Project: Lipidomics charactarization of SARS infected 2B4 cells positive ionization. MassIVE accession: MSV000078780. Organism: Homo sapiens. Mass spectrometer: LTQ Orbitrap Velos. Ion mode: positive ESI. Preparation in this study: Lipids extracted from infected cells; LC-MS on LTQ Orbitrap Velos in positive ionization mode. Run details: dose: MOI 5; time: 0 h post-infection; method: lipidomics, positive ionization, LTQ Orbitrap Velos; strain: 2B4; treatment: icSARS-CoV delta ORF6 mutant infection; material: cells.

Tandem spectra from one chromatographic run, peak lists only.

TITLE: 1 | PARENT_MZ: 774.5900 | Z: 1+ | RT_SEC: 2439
mass/charge | Intensity
--- | ---
184.0259 | 1.00
185.0138 | 0.25
186.0052 | 0.11
387.2649 | 0.05
388.2569 | 0.16
414.2656 | 0.11
416.2900 | 0.04
756.5550 | 0.05

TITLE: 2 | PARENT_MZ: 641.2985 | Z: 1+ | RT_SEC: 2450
mass/charge | Intensity
--- | ---
267.1956 | 0.62
339.9326 | 0.20
529.3264 | 0.11
584.3592 | 0.07
585.4059 | 1.00
622.7576 | 0.05
623.5913 | 0.16
624.2461 | 0.97

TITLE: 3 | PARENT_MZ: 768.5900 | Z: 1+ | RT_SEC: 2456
mass/charge | Intensity
--- | ---
184.0310 | 0.95
185.0215 | 0.19
186.0277 | 0.06
527.3421 | 0.06
528.3213 | 0.04
585.4982 | 0.14
625.5603 | 0.07
626.5746 | 0.12
627.5596 | 1.00
709.4941 | 0.71

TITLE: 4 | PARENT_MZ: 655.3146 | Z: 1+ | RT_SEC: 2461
mass/charge | Intensity
--- | ---
263.2557 | 0.05
281.2400 | 0.63
339.9742 | 0.20
509.5909 | 0.08
531.5579 | 0.05
599.3882 | 0.08
638.2148 | 1.00

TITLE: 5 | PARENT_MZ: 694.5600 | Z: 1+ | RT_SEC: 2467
mass/charge | Intensity
--- | ---
184.0253 | 1.00
185.0049 | 0.37
186.0227 | 0.15
638.4161 | 0.24

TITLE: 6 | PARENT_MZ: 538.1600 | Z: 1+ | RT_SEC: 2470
mass/charge | Intensity
--- | ---
281.0088 | 0.09
282.0294 | 0.06
283.0282 | 0.12
504.1720 | 0.04
505.1080 | 0.37
520.0265 | 0.17
521.1137 | 1.00
521.7288 | 0.04

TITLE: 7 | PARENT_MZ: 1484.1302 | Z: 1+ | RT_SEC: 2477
mass/charge | Intensity
--- | ---
692.5696 | 0.62
706.5870 | 0.07
716.6652 | 0.12
717.5664 | 0.18
718.5929 | 1.00
732.5759 | 0.10
766.5849 | 0.78
767.5766 | 0.26
768.6515 | 0.15
780.5914 | 0.13
792.5903 | 0.88
793.5659 | 0.04
806.6428 | 0.13
875.6912 | 0.04
949.6335 | 0.08
975.6825 | 0.08
1425.0804 | 0.13

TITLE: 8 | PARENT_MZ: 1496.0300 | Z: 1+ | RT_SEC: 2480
mass/charge | Intensity
--- | ---
690.6003 | 0.24
692.6183 | 0.29
703.6516 | 0.10
704.7429 | 0.41
706.5250 | 0.06
716.6210 | 0.23
717.6901 | 0.07
718.4260 | 0.09
726.7699 | 0.12
730.5289 | 1.00
731.2759 | 0.09
733.2482 | 0.09
746.6019 | 0.18
747.9478 | 0.11
748.6938 | 0.19
749.6810 | 0.34
750.6011 | 0.10
763.6729 | 0.07
764.6855 | 0.11
766.5352 | 0.65
767.6603 | 0.10
778.7787 | 0.06
780.6329 | 0.55
790.6096 | 0.19
792.6040 | 0.67
793.6989 | 0.31
806.6592 | 0.61
945.7473 | 0.06
947.7393 | 0.07
949.8290 | 0.09
950.7782 | 0.08
975.7924 | 0.38
976.6554 | 0.33
1344.7107 | 0.09
1437.1907 | 0.14
1478.0540 | 0.07

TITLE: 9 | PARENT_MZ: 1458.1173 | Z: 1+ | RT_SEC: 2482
mass/charge | Intensity
--- | ---
692.5641 | 1.00
706.5790 | 0.12
766.5774 | 0.80
767.5402 | 0.06
780.6130 | 0.16
949.6309 | 0.10
1399.1603 | 0.07

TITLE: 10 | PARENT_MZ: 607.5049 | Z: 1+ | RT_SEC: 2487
mass/charge | Intensity
--- | ---
279.2302 | 0.49
495.2665 | 0.11
551.3253 | 1.00
552.3557 | 0.05
589.4899 | 0.08

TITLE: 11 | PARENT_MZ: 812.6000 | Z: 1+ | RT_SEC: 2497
mass/charge | Intensity
--- | ---
183.9984 | 1.00
184.9935 | 0.23
185.9989 | 0.06
627.5646 | 0.60
753.4919 | 0.05

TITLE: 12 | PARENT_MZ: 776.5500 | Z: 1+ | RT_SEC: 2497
mass/charge | Intensity
--- | ---
385.2739 | 0.17
386.2841 | 0.34
387.2914 | 0.23
390.2907 | 0.68
391.2711 | 1.00
392.2531 | 0.52
591.5726 | 0.07
635.5599 | 0.10
758.5683 | 0.29

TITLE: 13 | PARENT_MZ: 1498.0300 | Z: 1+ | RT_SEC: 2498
mass/charge | Intensity
--- | ---
692.6403 | 0.04
706.6679 | 0.17
716.6154 | 0.12
732.6561 | 0.69
746.6665 | 0.10
766.6650 | 1.00
780.6472 | 0.12
782.6877 | 0.14
792.6833 | 0.22
806.6663 | 0.07
915.6072 | 0.05
1439.0353 | 0.11

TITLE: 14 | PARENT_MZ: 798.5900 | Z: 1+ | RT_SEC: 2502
mass/charge | Intensity
--- | ---
183.9903 | 1.00
184.9791 | 0.11
657.5582 | 0.05
755.4931 | 0.11

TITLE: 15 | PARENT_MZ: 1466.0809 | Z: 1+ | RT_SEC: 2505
mass/charge | Intensity
--- | ---
692.6439 | 0.20
693.6561 | 0.29
694.6176 | 0.10
706.4915 | 0.12
707.4833 | 0.08
708.6304 | 0.10
718.6171 | 0.54
719.6665 | 1.00
720.6682 | 0.78
721.5432 | 0.06
732.6397 | 0.38
733.6347 | 0.33
734.6251 | 0.42
746.0628 | 0.11
746.6774 | 0.52
747.5808 | 0.75
748.5947 | 0.54
749.6666 | 0.04
758.5615 | 0.06
759.6481 | 0.17
760.6030 | 0.35
761.6227 | 0.16
762.5878 | 0.04
772.6075 | 0.16
773.6670 | 0.26
774.7419 | 0.15
787.7003 | 0.05
930.7421 | 0.06
931.7260 | 0.07
956.6870 | 0.05
1407.1309 | 0.15

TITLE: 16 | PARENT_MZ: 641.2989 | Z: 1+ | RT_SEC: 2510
mass/charge | Intensity
--- | ---
267.2409 | 0.27
303.1892 | 0.05
339.9924 | 0.08
529.3837 | 0.09
570.6202 | 0.04
585.4437 | 1.00
623.6394 | 0.10
624.2955 | 0.39

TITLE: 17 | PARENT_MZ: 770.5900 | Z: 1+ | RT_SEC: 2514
mass/charge | Intensity
--- | ---
184.0146 | 0.86
184.9935 | 0.21
186.0107 | 0.07
386.2131 | 0.05
629.5247 | 0.22
647.5114 | 0.10
727.4854 | 1.00

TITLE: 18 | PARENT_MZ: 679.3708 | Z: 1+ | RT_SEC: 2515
mass/charge | Intensity
--- | ---
184.0053 | 0.15
305.2640 | 0.15
321.9760 | 0.28
323.2855 | 0.90
567.3196 | 0.17
622.7502 | 0.07
623.3877 | 1.00
624.0050 | 0.05
661.6361 | 0.23
662.3607 | 0.71

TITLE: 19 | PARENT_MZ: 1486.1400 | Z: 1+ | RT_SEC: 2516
mass/charge | Intensity
--- | ---
692.5915 | 0.11
693.5486 | 0.05
717.6080 | 0.06
718.6006 | 0.84
719.5941 | 0.27
720.5903 | 0.14
732.6641 | 0.11
742.5839 | 0.07
744.6224 | 0.10
766.6009 | 0.13
767.5769 | 0.12
768.6025 | 1.00
769.5905 | 0.09
770.6656 | 0.04
781.8019 | 0.04
782.6401 | 0.16
793.6626 | 0.05
794.6281 | 0.15
901.6539 | 0.06
951.7566 | 0.06
1427.1639 | 0.10

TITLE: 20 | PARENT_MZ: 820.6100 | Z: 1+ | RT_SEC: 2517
mass/charge | Intensity
--- | ---
183.9931 | 1.00
184.9954 | 0.18
186.0162 | 0.06
553.3120 | 0.04
635.5742 | 0.04
761.5160 | 0.13

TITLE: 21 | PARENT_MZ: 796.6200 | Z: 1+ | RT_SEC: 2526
mass/charge | Intensity
--- | ---
184.0217 | 1.00
184.9737 | 0.19
185.9946 | 0.05
655.5507 | 0.08
753.4902 | 0.16

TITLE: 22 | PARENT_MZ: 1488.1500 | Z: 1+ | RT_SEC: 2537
mass/charge | Intensity
--- | ---
693.6844 | 0.09
694.7173 | 0.04
716.5668 | 0.06
718.6179 | 0.52
719.6670 | 0.84
720.5787 | 0.47
733.0085 | 0.11
733.6137 | 0.12
734.6270 | 0.08
742.6782 | 0.18
743.6002 | 0.06
744.6808 | 0.10
745.6754 | 0.05
746.6995 | 0.15
768.6162 | 0.65
769.6161 | 1.00
770.6050 | 0.59
772.6049 | 0.12
782.7811 | 0.13
783.7166 | 0.10
784.5854 | 0.08
795.6481 | 0.07
902.5005 | 0.04
951.8470 | 0.06
952.7639 | 0.12
953.7858 | 0.05
1429.0958 | 0.18

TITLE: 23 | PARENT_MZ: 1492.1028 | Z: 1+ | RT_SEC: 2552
mass/charge | Intensity
--- | ---
719.6164 | 0.06
720.7024 | 0.12
721.6688 | 0.05
732.6417 | 0.72
733.5701 | 0.93
734.6178 | 0.47
735.5830 | 0.53
746.6270 | 0.24
747.6125 | 0.25
748.6680 | 0.07
749.6136 | 0.06
758.6125 | 0.45
759.5998 | 0.62
760.6147 | 0.93
761.6067 | 1.00
772.6075 | 0.15
773.6486 | 0.19
774.6552 | 0.22
775.7188 | 0.22
915.6914 | 0.04
942.9374 | 0.06
943.7908 | 0.05
944.8236 | 0.06
1434.1483 | 0.21

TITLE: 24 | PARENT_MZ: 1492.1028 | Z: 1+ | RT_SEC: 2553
mass/charge | Intensity
--- | ---
718.5707 | 0.07
719.5834 | 0.12
720.5896 | 0.09
732.5612 | 1.00
733.5645 | 0.06
734.5628 | 0.44
746.5914 | 0.17
747.6674 | 0.04
748.5970 | 0.09
758.5728 | 0.52
759.6518 | 0.07
760.6132 | 0.93
772.7063 | 0.15
773.6086 | 0.08
774.6378 | 0.21
915.6707 | 0.05
943.6564 | 0.07
1433.0808 | 0.12

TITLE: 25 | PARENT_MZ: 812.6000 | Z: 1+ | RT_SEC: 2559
mass/charge | Intensity
--- | ---
184.0388 | 1.00
185.0270 | 0.23
186.0253 | 0.05
627.5598 | 0.12

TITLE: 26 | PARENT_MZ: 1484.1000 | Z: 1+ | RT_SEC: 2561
mass/charge | Intensity
--- | ---
480.5068 | 0.05
690.6292 | 0.17
692.5962 | 0.08
704.4468 | 0.05
712.8224 | 0.05
716.6680 | 0.65
717.7145 | 0.06
718.6733 | 0.88
720.6381 | 0.07
730.5565 | 0.11
732.7274 | 0.17
736.7778 | 0.05
742.6021 | 0.53
746.7819 | 0.07
766.5167 | 0.65
768.6472 | 1.00
769.8557 | 0.06
776.7555 | 0.06
780.6919 | 0.09
782.8287 | 0.14
794.7212 | 0.34
828.0250 | 0.07
851.6993 | 0.11
884.7916 | 0.04
899.7434 | 0.06
901.7496 | 0.18
951.7374 | 0.08
1425.2002 | 0.18

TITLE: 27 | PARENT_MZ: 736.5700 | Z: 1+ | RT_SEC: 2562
mass/charge | Intensity
--- | ---
184.0311 | 1.00
185.0321 | 0.29
186.0180 | 0.11
359.2506 | 0.06
378.2800 | 0.22
718.5341 | 0.04

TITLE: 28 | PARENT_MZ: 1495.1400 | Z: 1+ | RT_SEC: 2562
mass/charge | Intensity
--- | ---
734.5553 | 0.95
735.5704 | 0.87
748.5885 | 0.13
749.6075 | 0.12
760.5972 | 0.94
761.5950 | 1.00
774.5891 | 0.15
775.6126 | 0.16
918.7023 | 0.06
944.7635 | 0.05
1436.0358 | 0.10

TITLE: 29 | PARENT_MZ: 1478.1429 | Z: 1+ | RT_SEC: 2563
mass/charge | Intensity
--- | ---
717.6869 | 0.04
718.5991 | 1.00
732.5846 | 0.12
734.6071 | 0.14
735.6207 | 0.04
744.6141 | 0.31
760.5764 | 0.66
761.4716 | 0.04
774.6482 | 0.13
943.7546 | 0.10
1419.0728 | 0.06

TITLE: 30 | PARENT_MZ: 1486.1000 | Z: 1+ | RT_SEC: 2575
mass/charge | Intensity
--- | ---
495.4570 | 0.06
692.5105 | 0.05
716.6498 | 0.08
718.6857 | 0.50
719.7366 | 0.05
732.8574 | 0.05
742.6371 | 0.41
743.4529 | 0.06
744.8448 | 0.33
752.7654 | 0.07
756.8212 | 0.05
768.6981 | 1.00
769.8210 | 0.07
770.6508 | 0.05
782.8096 | 0.05
794.6923 | 0.16
868.7853 | 0.07
875.2577 | 0.04
927.7944 | 0.06
951.8271 | 0.11
1204.2007 | 0.04
1303.2102 | 0.09

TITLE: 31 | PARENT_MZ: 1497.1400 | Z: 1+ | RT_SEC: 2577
mass/charge | Intensity
--- | ---
734.5779 | 0.40
735.5991 | 0.86
736.6018 | 0.81
737.6089 | 0.37
748.6467 | 0.05
749.6782 | 0.10
750.6068 | 0.12
751.6437 | 0.06
760.6199 | 0.38
761.6121 | 0.94
762.6100 | 1.00
763.6279 | 0.48
774.6034 | 0.06
775.7073 | 0.12
776.6145 | 0.13
777.7568 | 0.08
918.7372 | 0.05
919.7034 | 0.05
944.7471 | 0.05
945.6765 | 0.06
1438.2111 | 0.13

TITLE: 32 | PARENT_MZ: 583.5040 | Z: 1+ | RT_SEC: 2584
mass/charge | Intensity
--- | ---
201.1039 | 0.05
203.1041 | 0.08
261.2253 | 0.06
267.1807 | 0.07
269.1912 | 0.20
271.2368 | 0.06
277.2537 | 0.08
279.2284 | 1.00
281.2179 | 0.04
285.1781 | 0.14
287.2368 | 0.07
425.4162 | 0.06
491.4764 | 0.19
509.4917 | 0.09
527.3587 | 0.37
547.4788 | 0.05
565.5069 | 0.32
583.4999 | 0.12

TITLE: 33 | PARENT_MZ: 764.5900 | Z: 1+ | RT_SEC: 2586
mass/charge | Intensity
--- | ---
184.0091 | 1.00
184.9837 | 0.48
186.0177 | 0.51
187.0054 | 0.13
623.5895 | 0.07

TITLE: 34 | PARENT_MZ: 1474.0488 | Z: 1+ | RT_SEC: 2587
mass/charge | Intensity
--- | ---
599.5253 | 0.10
704.6450 | 0.64
705.6777 | 0.30
706.6628 | 0.42
707.9614 | 0.12
714.5867 | 0.96
716.6281 | 0.27
718.6960 | 0.19
730.6938 | 0.31
732.6276 | 0.17
736.5601 | 0.20
737.5870 | 0.63
739.0149 | 0.18
740.7004 | 0.20
742.7241 | 0.31
744.6672 | 0.73
751.6102 | 0.10
756.6823 | 0.09
758.8314 | 0.17
760.6436 | 0.34
767.8549 | 0.21
768.6570 | 1.00
770.5789 | 0.52
773.0575 | 0.13
784.7374 | 0.16
887.6234 | 0.21
896.6300 | 0.12
913.7145 | 0.09
915.7595 | 0.11
925.7458 | 0.11
926.8368 | 0.12
943.7773 | 0.14
953.6649 | 0.09
954.7097 | 0.18
955.6898 | 0.10
1415.1207 | 0.29

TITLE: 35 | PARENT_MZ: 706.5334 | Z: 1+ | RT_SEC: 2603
mass/charge | Intensity
--- | ---
184.0048 | 1.00
185.0050 | 0.05
266.2418 | 0.28

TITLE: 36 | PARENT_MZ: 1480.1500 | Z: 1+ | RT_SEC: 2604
mass/charge | Intensity
--- | ---
718.6322 | 0.56
719.5935 | 0.93
720.5640 | 1.00
732.7332 | 0.06
733.6683 | 0.08
734.6000 | 0.40
735.6509 | 0.11
736.6699 | 0.08
744.6068 | 0.09
745.6668 | 0.13
746.6999 | 0.23
760.6365 | 0.86
761.6516 | 0.59
762.6094 | 0.34
774.6394 | 0.11
775.6947 | 0.12
776.6982 | 0.07
903.6604 | 0.05
943.6713 | 0.08
944.6870 | 0.10
945.8076 | 0.09
1421.1904 | 0.14

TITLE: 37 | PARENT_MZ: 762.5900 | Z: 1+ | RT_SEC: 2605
mass/charge | Intensity
--- | ---
184.0515 | 1.00
185.0398 | 0.30
186.0257 | 0.13

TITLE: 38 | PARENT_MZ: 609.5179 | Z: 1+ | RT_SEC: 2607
mass/charge | Intensity
--- | ---
201.2122 | 0.04
203.2066 | 0.05
261.2455 | 0.04
269.2329 | 0.07
277.2064 | 0.06
279.2379 | 1.00
285.2104 | 0.08
287.2443 | 0.08
293.2591 | 0.04
305.2397 | 0.25
311.2163 | 0.08
355.0632 | 0.26
517.5243 | 0.07
535.5499 | 0.07
553.3681 | 0.12
573.5643 | 0.04
591.5175 | 0.37
592.4327 | 0.04

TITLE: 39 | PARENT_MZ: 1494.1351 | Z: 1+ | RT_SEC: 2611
mass/charge | Intensity
--- | ---
734.5905 | 0.89
748.6296 | 0.13
760.6078 | 1.00
774.6290 | 0.15
917.7179 | 0.06
943.7668 | 0.06
1435.0696 | 0.05

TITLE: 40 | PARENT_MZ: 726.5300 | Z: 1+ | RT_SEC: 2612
mass/charge | Intensity
--- | ---
361.2297 | 0.16
362.2373 | 0.30
363.2446 | 0.21
364.2340 | 0.71
365.2261 | 1.00
366.2147 | 0.56
390.2426 | 0.13
585.5082 | 0.34
708.5211 | 0.36
